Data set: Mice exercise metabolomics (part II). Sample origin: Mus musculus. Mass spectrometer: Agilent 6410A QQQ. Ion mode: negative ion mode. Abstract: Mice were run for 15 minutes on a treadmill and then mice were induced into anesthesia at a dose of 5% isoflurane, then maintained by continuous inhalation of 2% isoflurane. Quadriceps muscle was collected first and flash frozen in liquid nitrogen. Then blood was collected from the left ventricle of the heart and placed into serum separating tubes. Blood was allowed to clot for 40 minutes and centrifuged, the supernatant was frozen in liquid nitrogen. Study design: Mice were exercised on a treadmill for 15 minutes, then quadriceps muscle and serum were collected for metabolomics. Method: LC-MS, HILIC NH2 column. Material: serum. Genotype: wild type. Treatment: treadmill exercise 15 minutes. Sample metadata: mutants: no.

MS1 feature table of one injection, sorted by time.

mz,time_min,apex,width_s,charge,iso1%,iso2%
193.055,23.31,8.5e2,18,-,-,-
196.907,23.33,1.5e3,91,-,-,-
249.039,23.33,1.5e3,71,-,-,-
209.069,23.33,8.2e2,44,-,-,-
261.063,23.35,8.9e2,8,-,-,-
257.932,23.36,1.7e3,10,-,-,-
272.887,23.36,1.4e3,47,-,-,-
195.818,23.36,1.1e3,7,-,-,-
380.911,23.36,8.6e2,9,-,-,-
257.823,23.38,9.6e2,40,-,-,-
370.871,23.40,8.8e2,42,-,-,-
136.944,23.41,3.1e3,7,-,-,-
332.917,23.41,1.4e3,23,-,-,-
558.066,23.41,1.4e3,36,1,24,-
116.968,23.41,9.2e2,11,-,-,-
197.811,23.43,1.6e3,44,-,-,-
191.022,23.45,1.5e3,11,-,-,-
176.051,23.45,1.4e3,12,-,-,-
347.045,23.45,9.1e2,50,-,-,-
337.905,23.46,1.5e3,11,-,-,-
132.942,23.46,9.0e2,20,-,-,-
186.976,23.48,8.7e2,31,-,-,-
380.906,23.50,8.7e2,15,-,-,-
173.964,23.51,2.1e3,11,-,-,-
259.924,23.51,1.7e3,35,-,-,-
155.950,23.51,1.2e3,7,-,-,-
261.059,23.51,1.0e3,37,-,-,-
255.827,23.51,1.0e3,39,-,-,-
260.922,23.53,1.2e3,28,-,-,-
287.918,23.55,1.7e3,20,-,-,-
366.889,23.55,1.3e3,25,-,-,-
518.851,23.55,1.0e3,61,-,-,-
276.937,23.55,1.0e3,21,-,-,-
352.863,23.55,8.7e2,20,-,-,-
257.928,23.56,2.0e3,42,-,-,-
248.977,23.56,1.1e3,37,-,-,-
247.047,23.58,2.9e3,19,-,-,-
287.915,23.58,1.9e3,54,-,-,-
372.974,23.58,1.2e3,39,-,-,-
318.889,23.58,8.2e2,28,-,-,-
160.846,23.61,1.2e3,23,-,-,-
332.919,23.61,1.2e3,9,-,-,-
414.882,23.63,8.5e2,7,-,-,-
191.023,23.65,1.3e3,27,-,-,-
285.103,23.65,1.1e3,17,-,-,-
195.814,23.65,1.1e3,31,-,-,-
198.960,23.66,1.1e3,23,-,-,-
274.886,23.66,1.1e3,29,-,-,-
806.990,23.70,1.0e3,73,-,-,-
132.938,23.70,9.7e2,5,-,-,-
967.003,23.71,2.3e3,114,1,19,-
306.079,23.71,2.0e3,18,-,-,-
214.917,23.71,1.6e3,72,-,-,-
439.878,23.71,9.2e2,78,-,-,-
310.904,23.73,2.1e3,21,-,-,-
155.949,23.75,1.4e3,18,-,-,-
196.907,23.75,1.0e3,7,-,-,-
260.921,23.76,1.2e3,8,-,-,-
276.932,23.76,1.0e3,6,-,-,-
143.111,23.76,8.6e2,30,-,-,-
313.909,23.78,1.2e3,11,-,-,-
330.922,23.80,2.8e3,14,-,-,-
157.127,23.80,1.2e3,38,-,-,-
299.822,23.80,8.5e2,19,-,-,-
155.951,23.81,1.2e3,6,-,-,-
352.859,23.81,8.3e2,26,-,-,-
287.914,23.83,1.8e3,16,-,-,-
197.811,23.83,1.6e3,14,-,-,-
314.909,23.85,2.1e3,114,-,-,-
335.905,23.85,1.9e3,58,-,-,-
311.912,23.85,1.5e3,37,-,-,-
176.051,23.85,1.3e3,12,-,-,-
136.941,23.86,3.1e3,26,-,-,-
395.871,23.86,9.0e2,83,-,-,-
59.019,23.86,8.8e2,10,-,-,-
247.044,23.88,3.0e3,18,-,-,-
364.893,23.88,2.7e3,39,-,-,-
440.876,23.88,1.8e3,94,-,-,-
214.920,23.90,1.7e3,10,-,-,-
198.960,23.90,1.0e3,10,-,-,-
329.926,23.90,8.2e2,37,-,-,-
173.961,23.91,2.5e3,85,-,-,-
338.901,23.91,1.5e3,22,-,-,-
283.265,23.91,1.3e3,7,-,-,-
414.875,23.91,1.1e3,19,-,-,-
285.099,23.91,1.1e3,7,-,-,-
234.926,23.93,2.9e3,33,-,-,-
209.938,23.93,1.7e3,28,-,-,-
396.868,23.95,3.0e3,39,-,-,-
313.912,23.95,1.3e3,100,-,-,-
194.910,23.95,1.1e3,28,-,-,-
276.936,23.95,9.9e2,13,-,-,-
370.871,23.95,8.4e2,11,-,-,-
156.949,23.96,1.1e3,57,-,-,-
958.974,23.98,1.9e3,74,-,-,-
337.901,23.98,1.9e3,58,-,-,-
332.917,23.98,1.4e3,19,-,-,-
119.036,24.00,3.3e3,52,-,-,-
292.895,24.13,2.6e3,7,-,-,-
162.842,24.13,1.1e3,6,-,-,-
261.060,24.13,1.1e3,6,-,-,-
259.926,24.15,2.0e3,35,-,-,-
558.066,24.15,1.1e3,37,-,-,-
285.102,24.15,1.0e3,15,-,-,-
234.926,24.16,2.8e3,7,1,14,-
197.812,24.16,1.4e3,33,-,-,-
257.824,24.16,9.5e2,41,-,-,-
364.893,24.18,2.4e3,25,-,-,-
198.959,24.18,9.7e2,7,-,-,-
331.922,24.18,8.8e2,16,-,-,-
234.930,24.20,2.6e3,9,-,-,-
160.846,24.20,1.3e3,63,-,-,-
186.981,24.21,8.7e2,10,-,-,-
255.240,24.23,2.5e3,5,-,-,-
306.079,24.23,1.5e3,19,-,-,-
338.900,24.23,1.5e3,11,-,-,-
487.286,24.23,8.4e2,39,-,-,-
156.953,24.25,1.8e3,8,-,-,-
332.922,24.25,1.7e3,9,-,-,-
380.914,24.25,8.9e2,10,-,-,-
306.084,24.26,1.9e3,13,-,-,-
276.937,24.26,1.2e3,32,-,-,-
208.078,24.26,1.0e3,13,-,-,-
162.846,24.26,9.9e2,9,-,-,-
160.844,24.28,1.0e3,18,-,-,-
372.974,24.28,1.0e3,20,-,-,-
247.046,24.30,3.4e3,15,-,-,-
330.925,24.30,3.0e3,24,-,-,-
292.900,24.30,2.7e3,9,-,-,-
310.908,24.30,1.9e3,33,-,-,-
337.902,24.30,1.8e3,45,-,-,-
176.050,24.30,1.5e3,15,-,-,-
272.893,24.30,1.4e3,9,-,-,-
366.891,24.30,1.2e3,18,-,-,-
143.114,24.30,8.6e2,28,-,-,-
157.126,24.31,1.1e3,25,-,-,-
156.948,24.31,1.0e3,12,-,-,-
248.981,24.33,1.2e3,10,-,-,-
335.907,24.35,2.2e3,28,-,-,-
209.939,24.35,1.5e3,33,-,-,-
313.916,24.35,1.2e3,8,-,-,-
274.885,24.36,1.0e3,37,-,-,-
195.812,24.36,9.8e2,8,-,-,-
439.874,24.36,8.6e2,8,-,-,-
272.890,24.38,1.3e3,13,-,-,-
329.927,24.38,9.6e2,33,-,-,-
186.977,24.38,8.9e2,9,-,-,-
257.929,24.40,2.0e3,21,-,-,-
155.953,24.40,1.5e3,24,-,-,-
283.269,24.40,1.3e3,43,-,-,-
261.063,24.40,1.1e3,22,-,-,-
136.939,24.41,3.5e3,10,-,-,-
440.873,24.41,1.5e3,25,-,-,-
289.913,24.41,1.1e3,21,-,-,-
173.964,24.43,2.8e3,11,-,-,-
196.911,24.43,1.1e3,22,-,-,-
191.026,24.43,9.9e2,17,-,-,-
176.052,24.45,1.8e3,9,-,-,-
209.936,24.45,1.5e3,18,-,-,-
366.896,24.45,1.1e3,8,-,-,-
314.909,24.46,2.0e3,25,-,-,-
195.816,24.46,1.4e3,29,-,-,-
442.872,24.46,1.0e3,28,-,-,-
198.960,24.46,8.4e2,23,-,-,-
257.932,24.48,1.8e3,9,-,-,-
352.866,24.48,9.3e2,18,-,-,-
116.967,24.48,8.6e2,12,-,-,-
311.914,24.50,1.5e3,47,-,-,-
318.890,24.50,1.1e3,34,-,-,-
331.926,24.50,8.9e2,11,-,-,-
255.827,24.50,8.6e2,18,-,-,-
214.922,24.51,1.3e3,8,-,-,-
194.911,24.51,1.2e3,27,-,-,-
211.937,24.51,1.1e3,9,-,-,-
260.923,24.53,1.3e3,63,-,-,-
338.903,24.55,1.6e3,20,-,-,-
297.827,24.55,1.0e3,31,-,-,-
193.058,24.55,1.0e3,15,-,-,-
174.960,24.56,3.0e3,19,-,-,-
285.103,24.56,1.1e3,7,-,-,-
194.939,24.56,8.5e2,20,-,-,-
136.942,24.58,3.4e3,33,-,-,-
364.896,24.58,2.1e3,7,-,-,-
287.917,24.58,2.0e3,33,-,-,-
314.911,24.58,1.7e3,7,-,-,-
306.082,24.58,1.7e3,15,-,-,-
332.918,24.58,1.6e3,38,-,-,-
196.908,24.58,1.3e3,41,-,-,-
397.868,24.58,1.1e3,26,-,-,-
398.865,24.58,8.4e2,39,-,-,-
370.871,24.60,8.2e2,15,-,-,-
174.957,24.61,2.5e3,9,-,-,-
272.888,24.61,1.2e3,11,-,-,-
299.821,24.61,8.1e2,8,-,-,-
255.236,24.63,2.7e3,9,1,23,-
156.948,24.63,1.4e3,13,-,-,-
380.907,24.63,9.1e2,9,-,-,-
313.911,24.68,1.5e3,85,-,-,-
195.811,24.68,1.2e3,7,-,-,-
276.932,24.68,1.2e3,6,-,-,-
160.843,24.68,8.6e2,8,-,-,-
257.925,24.70,2.1e3,7,-,-,-
197.809,24.70,1.2e3,4,-,-,-
310.904,24.71,1.8e3,9,-,-,-
214.919,24.71,1.7e3,36,-,-,-
338.897,24.71,1.2e3,8,-,-,-
287.914,24.73,1.7e3,4,-,-,-
249.039,24.73,1.5e3,13,-,-,-
233.930,24.78,3.4e3,44,-,-,-
364.893,24.78,2.3e3,13,-,-,-
372.974,24.78,1.1e3,74,-,-,-
136.942,24.80,3.5e3,8,-,-,-
247.049,24.80,2.9e3,6,1,21,-
306.084,24.80,1.5e3,6,-,-,-
197.814,24.80,1.5e3,6,-,-,-
198.963,24.80,1.2e3,10,-,-,-
191.027,24.80,1.1e3,6,-,-,-
208.077,24.80,9.6e2,25,-,-,-
330.922,24.81,3.0e3,19,-,-,-
214.922,24.81,1.4e3,6,-,-,-
456.833,24.81,8.7e2,26,-,-,-
174.958,24.83,2.3e3,9,-,-,-
257.929,24.83,1.7e3,5,-,-,-
292.897,24.85,3.0e3,42,-,-,-
176.053,24.85,1.2e3,7,-,-,-
299.824,24.85,8.5e2,7,-,-,-
352.862,24.85,8.3e2,33,-,-,-
314.913,24.86,1.9e3,10,-,-,-
259.927,24.86,1.6e3,18,-,-,-
255.827,24.86,9.9e2,27,-,-,-
157.128,24.88,1.2e3,9,-,-,-
255.235,24.90,2.5e3,6,-,-,-
176.048,24.90,1.5e3,6,-,-,-
209.937,24.90,1.3e3,6,-,-,-
338.899,24.91,1.6e3,93,-,-,-
364.896,24.95,2.3e3,9,-,-,-
397.870,24.95,1.2e3,23,-,-,-
249.043,24.96,1.7e3,19,-,-,-
475.846,24.96,9.1e2,52,-,-,-
274.889,25.00,9.9e2,20,-,-,-
198.959,25.00,8.7e2,6,-,-,-
396.869,25.03,3.3e3,147,-,-,-
314.909,25.03,2.1e3,37,-,-,-
380.906,25.03,1.0e3,13,-,-,-
330.926,25.05,2.8e3,9,-,-,-
285.104,25.05,1.0e3,7,-,-,-
331.924,25.05,9.2e2,23,-,-,-
294.891,25.05,8.3e2,12,-,-,-
310.904,25.06,1.8e3,38,-,-,-
274.885,25.06,1.1e3,68,-,-,-
195.815,25.06,1.1e3,12,-,-,-
132.941,25.06,8.3e2,21,-,-,-
174.958,25.08,2.5e3,21,-,-,-
283.270,25.08,1.7e3,21,-,-,-
176.048,25.08,1.6e3,69,-,-,-
272.886,25.08,1.5e3,31,-,-,-
197.811,25.13,1.6e3,21,-,-,-
325.019,25.13,8.5e2,12,-,-,-
259.922,25.16,1.6e3,13,-,-,-
366.890,25.16,1.4e3,81,-,-,-
208.074,25.18,9.7e2,9,-,-,-
276.934,25.20,1.3e3,32,-,-,-
196.907,25.20,1.3e3,28,-,-,-
194.912,25.20,1.1e3,6,-,-,-
352.858,25.20,9.0e2,25,-,-,-
292.895,25.25,3.2e3,84,-,-,-
331.920,25.25,1.1e3,19,-,-,-
261.058,25.25,1.1e3,17,-,-,-
398.866,25.25,1.0e3,24,-,-,-
439.880,25.25,9.9e2,44,-,-,-
370.871,25.25,9.7e2,38,-,-,-
518.853,25.25,9.3e2,78,-,-,-
233.928,25.26,3.3e3,26,-,-,-
332.919,25.26,1.6e3,68,-,-,-
285.104,25.26,1.3e3,8,-,-,-
248.976,25.26,1.2e3,32,-,-,-
293.893,25.26,8.8e2,14,-,-,-
287.914,25.28,2.1e3,30,-,-,-
249.039,25.30,1.8e3,22,-,-,-
297.826,25.31,1.1e3,39,-,-,-
198.959,25.31,9.8e2,17,-,-,-
194.938,25.33,8.9e2,9,-,-,-
299.824,25.33,8.9e2,14,-,-,-
199.810,25.33,8.3e2,23,-,-,-
247.045,25.35,3.6e3,27,-,-,-
257.822,25.35,9.5e2,18,-,-,-
194.908,25.35,9.1e2,8,-,-,-
156.949,25.40,1.2e3,52,-,-,-
208.075,25.41,1.2e3,25,-,-,-
337.902,25.43,2.1e3,72,-,-,-
534.811,25.43,8.9e2,41,-,-,-
297.829,25.46,9.5e2,11,-,-,-
283.270,25.48,1.4e3,11,-,-,-
330.925,25.50,3.0e3,8,-,-,-
306.083,25.50,1.6e3,17,-,-,-
197.814,25.50,1.3e3,16,-,-,-
332.923,25.50,1.3e3,7,-,-,-
160.851,25.50,1.0e3,9,-,-,-
365.897,25.50,8.3e2,10,-,-,-
259.926,25.51,1.7e3,34,-,-,-
249.044,25.51,1.5e3,7,-,-,-
311.914,25.53,1.6e3,20,-,-,-
160.845,25.53,1.1e3,34,-,-,-
329.926,25.55,9.4e2,17,-,-,-
255.237,25.56,2.9e3,64,-,-,-
119.034,25.60,2.0e3,9,-,-,-
249.040,25.60,1.5e3,12,-,-,-
198.958,25.60,8.9e2,33,-,-,-
174.957,25.61,2.9e3,34,-,-,-
257.928,25.61,2.3e3,51,-,-,-
157.126,25.61,1.7e3,54,-,-,-
255.823,25.61,1.1e3,12,-,-,-
276.938,25.61,1.1e3,18,-,-,-
272.886,25.63,1.3e3,20,-,-,-
195.814,25.63,1.3e3,53,-,-,-
318.891,25.63,9.0e2,12,-,-,-
116.965,25.63,9.0e2,23,-,-,-
311.910,25.65,1.5e3,5,-,-,-
880.023,25.65,9.7e2,37,-,-,-
256.240,25.65,8.2e2,6,-,-,-
214.917,25.66,2.0e3,64,-,-,-
193.057,25.66,9.5e2,30,-,-,-
230.918,25.66,8.6e2,51,-,-,-
260.924,25.68,1.3e3,18,-,-,-
314.907,25.70,2.3e3,14,-,-,-
335.907,25.70,2.0e3,62,-,-,-
439.879,25.70,8.5e2,20,-,-,-
136.939,25.71,3.6e3,69,-,-,-
209.938,25.71,2.1e3,23,-,-,-
290.908,25.71,8.5e2,33,-,-,-
208.073,25.73,1.2e3,11,-,-,-
196.907,25.73,1.0e3,10,-,-,-
186.975,25.73,9.1e2,9,-,-,-
247.044,25.75,4.0e3,43,-,-,-
259.923,25.75,1.5e3,17,-,-,-
191.023,25.75,1.2e3,52,-,-,-
442.871,25.75,9.2e2,53,-,-,-
370.872,25.75,8.4e2,13,-,-,-
233.926,25.76,3.1e3,13,-,-,-
173.960,25.78,2.7e3,52,-,-,-
287.914,25.78,1.9e3,35,-,-,-
311.912,25.80,1.2e3,8,-,-,-
310.908,25.81,2.1e3,103,-,-,-
195.812,25.81,1.2e3,7,-,-,-
194.913,25.85,1.2e3,6,-,-,-
276.934,25.85,1.0e3,33,-,-,-
314.910,25.86,2.1e3,50,-,-,-
474.846,25.86,1.7e3,116,-,-,-
209.940,25.86,1.7e3,24,-,-,-
116.967,25.86,1.1e3,8,-,-,-
162.842,25.86,1.1e3,20,-,-,-
209.937,25.90,1.6e3,15,-,-,-
197.812,25.90,1.6e3,29,-,-,-
272.889,25.90,1.3e3,22,-,-,-
261.063,25.90,1.2e3,15,-,-,-
136.943,25.91,3.5e3,8,-,-,-
285.102,25.91,1.4e3,29,-,-,-
176.052,25.93,1.3e3,11,-,-,-
397.869,25.93,1.1e3,67,-,-,-
299.824,25.93,9.3e2,43,-,-,-
487.282,25.93,8.2e2,24,-,-,-
311.914,25.95,1.5e3,11,-,-,-
313.913,25.95,1.3e3,23,-,-,-
260.924,25.95,1.2e3,11,-,-,-
398.865,25.95,9.3e2,43,-,-,-
249.041,25.96,1.5e3,14,-,-,-
306.083,25.96,1.4e3,16,-,-,-
157.125,25.98,1.2e3,10,-,-,-
297.826,25.98,1.1e3,41,-,-,-
132.940,25.98,8.9e2,7,-,-,-
156.948,26.00,1.4e3,13,-,-,-
306.079,26.01,1.4e3,39,-,-,-
261.059,26.01,1.1e3,9,-,-,-
257.821,26.03,1.1e3,12,-,-,-
157.128,26.05,1.3e3,11,-,-,-
194.908,26.05,1.0e3,10,-,-,-
177.047,26.05,8.5e2,11,-,-,-
329.928,26.05,8.4e2,14,-,-,-
366.890,26.06,1.3e3,9,-,-,-
196.908,26.08,1.3e3,20,-,-,-
255.826,26.08,1.1e3,29,-,-,-
283.269,26.10,1.3e3,30,-,-,-
160.847,26.10,1.2e3,24,-,-,-
198.962,26.10,1.2e3,8,-,-,-
325.022,26.10,9.5e2,20,-,-,-
313.908,26.11,1.2e3,9,-,-,-
160.843,26.11,1.1e3,9,-,-,-
260.921,26.11,1.1e3,13,-,-,-
370.871,26.11,1.0e3,16,-,-,-
233.930,26.15,3.4e3,29,-,-,-
234.929,26.15,2.9e3,6,-,-,-
196.911,26.15,1.2e3,9,-,-,-
248.978,26.16,1.5e3,15,-,-,-
260.927,26.16,1.4e3,8,-,-,-
247.048,26.18,3.7e3,12,-,-,-
330.925,26.18,2.5e3,9,-,-,-
195.817,26.18,1.1e3,14,-,-,-
311.914,26.20,1.4e3,20,-,-,-
332.920,26.20,1.4e3,12,-,-,-
214.920,26.21,1.4e3,9,-,-,-
